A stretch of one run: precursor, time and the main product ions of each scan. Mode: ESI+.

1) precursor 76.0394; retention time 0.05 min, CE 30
76.0393 100

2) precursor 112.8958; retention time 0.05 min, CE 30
108.8718 29
112.8957 100

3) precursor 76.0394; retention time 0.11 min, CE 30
50.0820 68
76.0394 100

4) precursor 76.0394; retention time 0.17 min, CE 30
76.0394 100

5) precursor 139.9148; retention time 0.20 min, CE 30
53.2198 100
117.5085 94

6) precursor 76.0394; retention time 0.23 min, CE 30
61.5608 85
61.5644 85
76.0395 100

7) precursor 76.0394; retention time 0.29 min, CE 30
58.0655 52
62.1283 45
66.3649 42
76.0393 100

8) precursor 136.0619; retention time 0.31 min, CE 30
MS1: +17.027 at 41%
135.4034 3
136.0222 23
136.0619 100
136.1125 4

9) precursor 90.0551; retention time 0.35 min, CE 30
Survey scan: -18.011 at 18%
72.0810 100
90.0550 18

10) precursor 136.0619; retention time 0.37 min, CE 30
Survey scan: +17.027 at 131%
96.0088 3
136.0619 100

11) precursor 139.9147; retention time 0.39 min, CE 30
53.2865 100
64.7262 94
78.0193 91
84.5797 99
105.4520 89

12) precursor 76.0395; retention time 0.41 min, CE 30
57.9970 50
76.0393 100

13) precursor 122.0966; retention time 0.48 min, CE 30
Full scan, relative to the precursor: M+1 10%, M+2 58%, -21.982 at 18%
79.0544 1
122.0965 100

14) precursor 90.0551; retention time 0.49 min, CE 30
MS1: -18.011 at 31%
72.0808 100

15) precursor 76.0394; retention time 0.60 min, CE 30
76.0391 100

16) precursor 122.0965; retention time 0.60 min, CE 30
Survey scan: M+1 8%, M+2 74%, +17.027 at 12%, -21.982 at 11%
79.0543 1
122.0966 100

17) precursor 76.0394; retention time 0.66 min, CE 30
76.0395 100

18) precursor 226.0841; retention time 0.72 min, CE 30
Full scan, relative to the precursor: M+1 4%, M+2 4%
180.1749 100

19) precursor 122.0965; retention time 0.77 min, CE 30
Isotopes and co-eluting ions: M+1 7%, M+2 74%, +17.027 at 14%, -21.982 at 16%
79.0544 1
122.0965 100

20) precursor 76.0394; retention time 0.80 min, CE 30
64.4761 86
76.0390 100

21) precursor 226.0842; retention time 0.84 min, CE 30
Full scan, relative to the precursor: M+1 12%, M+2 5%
180.1748 100

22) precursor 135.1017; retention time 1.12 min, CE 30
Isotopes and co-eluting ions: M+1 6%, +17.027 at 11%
52.8514 66
59.3297 75
73.0649 100
84.4815 69
88.5953 78

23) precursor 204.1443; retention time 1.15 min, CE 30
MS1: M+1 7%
51.0340 1
51.0371 1
116.1091 1
144.1039 14
204.1442 100

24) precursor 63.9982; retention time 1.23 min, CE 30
64.0101 100

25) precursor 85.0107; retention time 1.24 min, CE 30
85.0107 100
85.0479 4
85.0758 3

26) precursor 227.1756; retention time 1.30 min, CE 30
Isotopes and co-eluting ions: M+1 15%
114.0914 100

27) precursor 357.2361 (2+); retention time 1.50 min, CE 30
73.0285 10
80.0546 18
87.0443 5
89.0598 100
102.0676 10
124.0809 9
133.0860 66
151.0406 3
155.0991 5
164.1047 5
177.1120 27
199.1262 13
217.8052 3
217.8282 9
221.1386 15
243.1513 4
340.2101 12
503.3033 9

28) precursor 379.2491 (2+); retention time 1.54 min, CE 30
73.0284 5
80.0545 13
87.0441 4
89.0598 100
102.0677 21
124.0810 6
133.0861 71
155.0993 11
164.1046 3
177.1124 30
182.1255 4
199.1272 3
218.0762 6
221.1384 11
316.1075 4
317.0927 5
334.1191 35
362.2227 13

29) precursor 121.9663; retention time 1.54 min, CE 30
79.0543 71
94.0653 87
95.0603 100
107.0732 72
108.8818 64

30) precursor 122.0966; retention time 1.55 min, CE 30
79.0543 1
122.0966 100

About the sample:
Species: Arabidopsis thaliana
Acquired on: Thermo Q Exactive HF hybrid Orbitrap
Method: HILIC amide, positive mode
Material: plant tissue
Project: Arabidopsis Nit1 knockout metabolomics
Accession: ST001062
